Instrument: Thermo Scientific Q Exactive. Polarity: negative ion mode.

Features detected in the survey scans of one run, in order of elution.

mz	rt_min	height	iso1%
172.098	12.64	3.5e4	-
305.023	12.64	3.1e4	-
141.071	12.65	2.1e5	-
218.006	12.65	9.8e4	-
156.999	12.65	7.6e4	-
97.000	12.65	5.6e4	-
146.966	12.66	2.9e5	-
156.999	12.69	7.8e4	-
224.803	12.70	4.0e4	-
314.946	12.70	3.3e4	-
105.955	12.71	3.8e4	-
220.996	12.73	3.2e4	-
282.958	12.74	8.6e4	-
140.964	12.75	2.0e5	-
136.863	12.75	3.9e4	-
131.035	12.78	9.6e4	-
203.023	12.78	5.6e4	-
158.989	12.78	4.1e4	-
175.061	12.79	9.2e4	-
99.047	12.79	4.1e4	-
174.992	12.80	1.8e5	-
129.077	12.80	4.1e4	-
246.981	12.82	6.5e4	-
105.955	12.82	3.7e4	-
161.046	12.83	1.0e5	-
191.056	12.84	7.5e4	-
131.091	12.86	3.5e4	-
177.040	12.87	5.3e4	-
132.982	12.87	3.7e4	-
115.004	12.88	7.2e4	-
103.004	12.89	3.3e5	-
98.972	12.89	4.1e4	-
133.014	12.90	3.6e5	5
203.056	12.90	5.0e4	-
148.033	12.91	3.6e4	-
143.916	12.92	1.2e5	-
189.040	12.92	5.5e4	-
140.964	12.93	1.5e5	-
99.926	12.94	1.7e5	-
175.025	12.95	6.6e4	-
